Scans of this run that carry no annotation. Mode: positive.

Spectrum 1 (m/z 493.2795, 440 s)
peaks <- data.frame(mz = c(137.1006, 143.0951, 148.0815, 155.0062, 180.1443, 187.1151, 226.1133, 259.1728, 280.0307, 308.1781, 310.2264, 341.2088, 342.2158, 355.1296, 359.2227, 390.1402, 451.0437, 464.1797, 475.2669, 476.2686, 477.2910, 493.2808),
  intensity = c(65, 87, 89, 68, 69, 84, 76, 84, 70, 77, 84, 158, 85, 70, 80, 198, 78, 70, 1000, 134, 67, 237))

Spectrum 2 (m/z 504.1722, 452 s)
peaks <- data.frame(mz = c(121.1081, 159.1189, 173.0962, 192.1046, 214.1519, 228.1562, 232.1155, 236.0906, 241.0728, 256.0610, 258.1494, 272.2491, 287.1320, 325.9300, 346.1911, 392.1740, 392.2253, 393.2297, 406.2170, 410.2273, 424.2449, 425.2506),
  intensity = c(79, 155, 77, 85, 77, 82, 79, 91, 82, 130, 127, 88, 78, 95, 89, 89, 156, 91, 95, 99, 1000, 410))

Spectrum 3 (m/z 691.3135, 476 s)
peaks <- data.frame(mz = c(89.0597, 90.8905, 109.1025, 118.9762, 147.1349, 167.0899, 184.0822, 249.9630, 287.2021, 293.1481, 310.2160, 322.3338, 325.2049, 331.1729, 365.1487, 403.2743, 498.9395, 514.6952, 543.1601, 559.1524, 689.4490, 691.3142),
  intensity = c(114, 93, 120, 102, 100, 119, 93, 108, 115, 112, 122, 115, 93, 131, 93, 93, 96, 100, 93, 96, 115, 1000))

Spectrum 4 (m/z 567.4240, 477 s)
peaks <- data.frame(mz = c(100.9383, 155.1003, 163.1107, 164.0692, 175.0766, 231.0813, 231.1387, 239.1797, 272.9551, 294.1973, 307.1183, 326.6738, 327.2309, 351.3191, 353.1882, 399.2964, 420.2509, 487.6722, 509.3382, 537.4091, 538.4212, 567.4227),
  intensity = c(50, 58, 44, 66, 60, 56, 51, 64, 53, 46, 54, 63, 46, 53, 53, 49, 49, 49, 45, 88, 136, 1000))

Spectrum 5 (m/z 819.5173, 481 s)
peaks <- data.frame(mz = c(113.0692, 124.1237, 216.9186, 271.2455, 300.2868, 309.9917, 373.1802, 376.8564, 380.0583, 380.8725, 412.9960, 425.2285, 429.2423, 430.2421, 431.1817, 431.2393, 432.1868, 484.1969, 505.2903, 577.2516, 660.2848, 817.1347),
  intensity = c(94, 94, 87, 93, 74, 77, 83, 87, 129, 78, 78, 84, 1000, 287, 242, 180, 122, 78, 93, 86, 83, 86))

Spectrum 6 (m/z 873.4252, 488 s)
peaks <- data.frame(mz = c(165.9306, 183.0777, 183.8747, 269.8606, 271.2579, 271.3124, 367.2825, 368.2869, 369.2895, 402.1895, 405.3089, 447.2085, 447.2694, 448.0601, 448.2132, 449.2069, 449.2932, 450.2102, 450.6748, 450.9618, 451.2075, 469.8407),
  intensity = c(31, 28, 32, 32, 33, 35, 150, 64, 28, 28, 29, 1000, 57, 29, 257, 820, 29, 189, 28, 29, 49, 30))

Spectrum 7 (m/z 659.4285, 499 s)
peaks <- data.frame(mz = c(109.1056, 111.0346, 121.0668, 182.0410, 197.0796, 209.1294, 257.1816, 295.1700, 323.1733, 327.2285, 337.1049, 339.1900, 340.2096, 341.2095, 342.2146, 357.2002, 377.2426, 505.2879, 639.3992, 643.4312, 657.4293, 659.4271),
  intensity = c(43, 43, 43, 42, 40, 40, 45, 45, 47, 60, 40, 81, 47, 70, 59, 52, 67, 68, 42, 53, 50, 1000))

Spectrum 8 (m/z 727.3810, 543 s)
peaks <- data.frame(mz = c(93.0693, 124.0748, 132.0756, 151.1545, 161.9116, 176.0639, 233.1158, 328.1368, 335.2214, 337.0610, 337.1074, 338.1210, 339.1196, 350.9011, 355.1326, 436.2344, 437.8925, 479.9191, 519.0459, 539.3389, 673.4504, 725.5682),
  intensity = c(106, 100, 96, 127, 98, 95, 95, 96, 108, 106, 1000, 203, 100, 112, 104, 152, 110, 135, 125, 114, 112, 106))

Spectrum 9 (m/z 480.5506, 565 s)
peaks <- data.frame(mz = c(93.0695, 96.0832, 107.0925, 145.0997, 147.0770, 177.1633, 184.8875, 185.8950, 201.1183, 242.2838, 242.8520, 245.0159, 256.2880, 315.1122, 315.1580, 328.3429, 337.1078, 339.1094, 409.2722, 441.3069, 476.9983, 480.5524),
  intensity = c(88, 111, 91, 72, 87, 78, 135, 72, 71, 82, 115, 79, 82, 84, 72, 75, 118, 70, 78, 74, 92, 1000))

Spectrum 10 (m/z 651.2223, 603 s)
peaks <- data.frame(mz = c(140.9725, 147.0238, 159.1440, 171.0260, 190.0220, 204.0804, 205.0641, 219.1551, 223.1339, 264.8709, 271.0893, 290.1468, 304.0947, 313.2866, 326.2388, 331.1146, 337.1044, 338.1135, 367.2937, 422.5191, 521.2271, 610.9947),
  intensity = c(102, 102, 104, 121, 113, 109, 109, 124, 132, 119, 121, 128, 139, 119, 102, 111, 1000, 223, 98, 96, 102, 100))

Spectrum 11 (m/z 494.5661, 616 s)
peaks <- data.frame(mz = c(80.9494, 109.1034, 111.1162, 137.0518, 147.0505, 149.0628, 156.1418, 176.0656, 184.8962, 185.8923, 190.0414, 207.0977, 211.1001, 253.1346, 258.1817, 263.1787, 267.1212, 305.2817, 352.1765, 363.1723, 371.1633, 494.5645),
  intensity = c(92, 95, 90, 75, 74, 82, 76, 88, 68, 86, 96, 96, 72, 72, 113, 71, 84, 72, 74, 116, 70, 1000))

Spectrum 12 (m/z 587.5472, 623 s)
peaks <- data.frame(mz = c(127.9710, 151.0130, 163.0039, 190.0248, 197.0764, 201.1237, 206.9100, 209.0744, 210.0614, 215.1480, 221.0987, 225.0652, 242.2852, 283.2940, 317.2220, 369.1323, 444.9637, 457.3087, 459.3770, 562.1736, 579.2640, 587.5486),
  intensity = c(106, 116, 125, 102, 162, 114, 104, 116, 118, 110, 116, 124, 120, 127, 120, 127, 112, 135, 110, 124, 135, 1000))

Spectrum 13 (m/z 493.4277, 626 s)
peaks <- data.frame(mz = c(80.9505, 135.0026, 147.0161, 184.8880, 189.0237, 208.9772, 217.0948, 233.0191, 242.2951, 257.0782, 269.0320, 331.3036, 335.2991, 351.1035, 363.3279, 363.3623, 365.3506, 371.3631, 411.9594, 415.4003, 443.3854, 461.4002),
  intensity = c(437, 516, 571, 857, 460, 452, 540, 508, 508, 508, 444, 468, 571, 476, 476, 532, 476, 444, 524, 738, 635, 1000))

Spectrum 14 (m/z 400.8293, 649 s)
peaks <- data.frame(mz = c(80.9451, 87.9788, 99.9482, 151.0157, 169.1261, 175.0346, 176.0670, 179.1027, 194.1382, 195.0116, 198.8619, 201.0789, 206.8960, 243.0659, 255.0581, 256.9568, 288.1125, 319.1123, 360.2007, 398.3041, 399.2135, 399.3081),
  intensity = c(115, 117, 141, 106, 91, 91, 91, 103, 91, 94, 127, 101, 106, 103, 94, 98, 98, 101, 130, 161, 202, 1000))

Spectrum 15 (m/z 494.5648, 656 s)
peaks <- data.frame(mz = c(107.9646, 149.0184, 155.1427, 163.1008, 176.0673, 185.0250, 196.0152, 209.0750, 249.1628, 250.9985, 251.0899, 261.0809, 261.9778, 265.0853, 270.3183, 295.1191, 323.1201, 323.1451, 371.1258, 444.7344, 461.0073, 494.5646),
  intensity = c(110, 112, 121, 121, 99, 102, 88, 97, 97, 117, 110, 128, 104, 99, 121, 91, 90, 106, 124, 104, 91, 1000))

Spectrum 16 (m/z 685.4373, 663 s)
peaks <- data.frame(mz = c(135.0038, 164.9210, 184.8872, 191.0324, 196.8734, 197.9879, 216.9239, 238.0166, 264.8515, 295.1534, 333.0103, 344.0184, 354.9545, 371.2677, 397.1830, 405.9262, 433.1282, 433.9312, 503.8542, 537.1877, 560.4970, 685.4413),
  intensity = c(145, 209, 126, 126, 161, 137, 214, 156, 143, 128, 130, 128, 137, 165, 163, 145, 143, 139, 137, 145, 174, 1000))

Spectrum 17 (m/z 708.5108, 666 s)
peaks <- data.frame(mz = c(165.0173, 193.0452, 210.8889, 211.0390, 214.8331, 218.9196, 239.1270, 302.0182, 306.9331, 312.9628, 442.1500, 495.2641, 496.2696, 542.9968, 551.3284, 552.3318, 587.4155, 607.3895, 608.3931, 609.3907, 663.4521, 664.4489),
  intensity = c(138, 134, 109, 109, 140, 113, 126, 118, 111, 118, 128, 314, 111, 138, 1000, 470, 132, 716, 342, 196, 610, 375))

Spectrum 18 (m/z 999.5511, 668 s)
peaks <- data.frame(mz = c(178.0110, 189.0234, 253.1441, 270.9784, 271.0078, 336.7891, 337.1058, 337.1758, 338.1089, 338.1573, 364.9436, 390.7942, 397.2296, 467.2287, 485.1645, 567.1790, 568.1000, 601.0521, 685.4296, 686.4301, 690.6768, 852.7335),
  intensity = c(74, 75, 91, 74, 101, 81, 1000, 79, 221, 85, 78, 135, 76, 74, 79, 106, 118, 85, 187, 134, 81, 94))

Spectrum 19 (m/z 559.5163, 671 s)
peaks <- data.frame(mz = c(125.9952, 128.9283, 158.9638, 161.0276, 162.9986, 164.0000, 169.0894, 172.0567, 199.0343, 216.9259, 219.0577, 220.0651, 226.9490, 233.0285, 254.0520, 321.2383, 371.1395, 399.2834, 404.9036, 409.1023, 517.3444, 559.5148),
  intensity = c(147, 145, 142, 183, 277, 183, 145, 157, 152, 335, 145, 149, 280, 149, 159, 140, 149, 142, 145, 145, 181, 1000))

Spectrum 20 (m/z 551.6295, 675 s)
peaks <- data.frame(mz = c(125.0314, 133.0924, 141.1618, 195.1479, 206.8934, 216.9258, 218.9283, 222.9713, 226.9518, 230.0162, 231.1179, 253.9548, 254.0530, 263.9602, 266.8651, 283.1075, 293.1457, 295.8366, 300.8183, 317.9738, 391.2508, 551.6299),
  intensity = c(328, 344, 355, 328, 419, 462, 392, 344, 376, 333, 333, 376, 339, 339, 355, 328, 360, 333, 371, 349, 344, 1000))

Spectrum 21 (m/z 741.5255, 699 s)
peaks <- data.frame(mz = c(117.0938, 158.9665, 196.8788, 200.1212, 215.1507, 216.9233, 218.9213, 234.0241, 264.8577, 312.9627, 313.2687, 341.7053, 349.1235, 370.9673, 381.3221, 402.2880, 436.8076, 655.4818, 656.4943, 727.5615, 739.1997, 741.5253),
  intensity = c(129, 131, 137, 146, 142, 228, 125, 137, 140, 135, 125, 135, 123, 133, 131, 148, 150, 135, 135, 137, 129, 1000))

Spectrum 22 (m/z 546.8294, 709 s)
peaks <- data.frame(mz = c(80.9503, 123.0783, 143.8976, 146.0420, 168.0366, 183.0988, 216.9250, 218.9227, 226.9576, 270.8766, 272.7971, 272.9908, 276.0307, 283.1166, 296.0819, 305.1424, 350.0195, 352.9636, 354.8932, 359.1638, 375.9268, 410.9785),
  intensity = c(385, 408, 368, 328, 333, 328, 581, 552, 1000, 362, 362, 345, 328, 385, 356, 351, 345, 339, 345, 391, 402, 339))

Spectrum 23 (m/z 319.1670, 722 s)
peaks <- data.frame(mz = c(80.9522, 107.0617, 162.9965, 173.1044, 187.1044, 207.0905, 211.0829, 212.1087, 213.1163, 214.1255, 218.1444, 227.1429, 233.0740, 234.1434, 236.1042, 237.1152, 238.1130, 261.1255, 263.1177, 279.1510, 317.1304, 319.1657),
  intensity = c(102, 82, 85, 110, 85, 93, 83, 140, 361, 96, 80, 93, 77, 77, 184, 127, 194, 89, 88, 80, 89, 1000))

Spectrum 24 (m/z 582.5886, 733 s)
peaks <- data.frame(mz = c(82.9475, 87.0431, 105.9035, 123.1179, 130.9995, 162.0482, 193.1141, 196.8631, 218.9871, 226.9504, 252.8733, 275.9973, 281.2959, 281.3363, 282.2787, 283.2800, 284.2780, 299.3050, 310.0296, 329.1782, 538.5325, 579.5021),
  intensity = c(149, 134, 173, 132, 175, 146, 151, 146, 185, 187, 153, 144, 391, 134, 1000, 329, 213, 631, 189, 146, 321, 156))

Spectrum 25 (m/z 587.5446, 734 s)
peaks <- data.frame(mz = c(70.9494, 80.9483, 82.9474, 104.0084, 116.0837, 147.0137, 166.0989, 200.8638, 206.8922, 209.0623, 209.0982, 216.8652, 222.9492, 249.9777, 255.9307, 278.9073, 300.3100, 302.0486, 305.1485, 386.9549, 469.7350, 587.5476),
  intensity = c(123, 128, 115, 123, 151, 142, 123, 130, 117, 134, 132, 125, 123, 123, 115, 144, 128, 121, 117, 159, 159, 1000))

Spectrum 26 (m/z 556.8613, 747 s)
peaks <- data.frame(mz = c(115.1203, 123.0455, 124.0839, 135.0047, 162.0512, 162.9997, 167.0025, 178.1382, 179.1026, 179.9709, 186.9983, 196.8646, 216.9234, 220.9807, 229.9586, 233.9122, 264.8583, 288.9633, 296.1507, 341.2212, 413.2711, 418.9438),
  intensity = c(347, 360, 447, 553, 393, 1000, 367, 500, 360, 387, 407, 360, 707, 360, 407, 353, 380, 460, 480, 367, 373, 420))

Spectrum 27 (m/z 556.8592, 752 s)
peaks <- data.frame(mz = c(124.0862, 158.9863, 167.0874, 177.1157, 216.9255, 218.9549, 221.1345, 226.9519, 231.0602, 233.0328, 244.0369, 253.0968, 269.0676, 286.9827, 290.9944, 337.1650, 384.0295, 385.3044, 461.0407, 472.3343, 553.4608, 555.2674),
  intensity = c(251, 359, 247, 583, 471, 287, 309, 1000, 269, 269, 269, 273, 287, 260, 265, 260, 309, 251, 282, 273, 256, 287))

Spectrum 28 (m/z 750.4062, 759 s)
peaks <- data.frame(mz = c(97.0637, 106.9545, 216.9199, 218.9187, 233.0279, 254.2708, 270.8405, 279.0839, 342.8639, 358.9640, 410.8600, 425.2076, 431.0357, 444.9843, 502.9289, 510.5638, 636.1647, 709.3807, 710.3799, 711.3710, 712.3856, 719.5255),
  intensity = c(135, 125, 151, 131, 117, 125, 131, 149, 162, 127, 133, 133, 145, 145, 125, 303, 119, 1000, 495, 675, 403, 129))

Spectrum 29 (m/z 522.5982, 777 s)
peaks <- data.frame(mz = c(87.9825, 132.9914, 141.0932, 158.9675, 172.0130, 175.0347, 184.9815, 200.9578, 205.1841, 207.0591, 212.0399, 237.1124, 243.2489, 250.0261, 276.9898, 301.1422, 323.0089, 341.1664, 379.2184, 385.2695, 396.1569, 522.5950),
  intensity = c(126, 152, 106, 157, 106, 126, 155, 141, 159, 139, 126, 108, 126, 146, 161, 113, 139, 141, 106, 113, 159, 1000))

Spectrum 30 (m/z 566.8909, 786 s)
peaks <- data.frame(mz = c(89.0579, 90.9811, 133.0867, 158.9673, 159.9702, 196.8618, 216.9190, 218.0564, 226.9526, 226.9872, 227.2688, 238.9126, 244.8419, 264.8715, 292.9918, 294.1907, 311.3166, 313.8857, 325.2529, 378.9051, 438.7888, 565.2755),
  intensity = c(126, 293, 147, 477, 95, 119, 126, 93, 1000, 89, 85, 87, 95, 119, 95, 85, 87, 102, 95, 95, 96, 89))

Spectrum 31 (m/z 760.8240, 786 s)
peaks <- data.frame(mz = c(90.9835, 135.0048, 157.0200, 158.9636, 216.9239, 218.9185, 220.8834, 226.9522, 227.0005, 282.9634, 294.9409, 352.8983, 353.9211, 354.9003, 362.9251, 372.9774, 420.8910, 430.9206, 430.9667, 488.8726, 498.9027, 564.8643),
  intensity = c(154, 148, 152, 276, 485, 259, 161, 1000, 148, 143, 320, 298, 143, 183, 187, 146, 404, 154, 154, 189, 215, 148))

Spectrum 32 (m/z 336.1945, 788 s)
peaks <- data.frame(mz = c(107.0620, 108.0665, 124.0887, 147.0939, 148.0963, 150.0449, 157.0597, 163.0929, 193.1119, 213.0851, 213.1171, 229.1467, 230.1414, 244.1362, 252.1312, 253.1288, 254.1366, 271.0864, 277.1683, 278.1408, 296.1500, 336.1946),
  intensity = c(395, 164, 305, 155, 209, 183, 155, 157, 162, 164, 267, 188, 181, 160, 148, 164, 205, 148, 145, 238, 1000, 519))

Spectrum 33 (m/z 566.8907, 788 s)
peaks <- data.frame(mz = c(90.9753, 158.9671, 161.0255, 175.0345, 176.1778, 195.9731, 206.8902, 210.0847, 226.9528, 228.9228, 245.0719, 255.1659, 294.9342, 301.2386, 313.2166, 323.0408, 335.2696, 365.9506, 371.1558, 439.1965, 442.2010, 502.7560),
  intensity = c(238, 537, 137, 135, 152, 116, 105, 105, 1000, 120, 107, 97, 116, 128, 99, 118, 103, 126, 124, 143, 116, 105))

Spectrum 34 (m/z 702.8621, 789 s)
peaks <- data.frame(mz = c(121.9256, 123.9378, 158.9637, 165.1147, 189.0124, 226.9527, 228.9528, 243.9498, 246.1217, 280.8938, 294.9375, 342.8755, 360.0010, 362.9268, 396.9284, 397.2453, 428.8560, 430.9140, 449.9468, 506.7752, 509.9214, 590.9919),
  intensity = c(162, 112, 121, 108, 153, 1000, 119, 138, 153, 112, 143, 136, 136, 136, 119, 140, 114, 555, 108, 110, 123, 121))

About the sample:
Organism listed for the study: Porites
Acquired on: maXis
Study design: Metabolomics of coral and algal interface samples, with Porites coral listed as the organism. Blanks and pooled QC runs are included.
Method: maXis QTOF
Dataset: Coral Interface Metabolomics
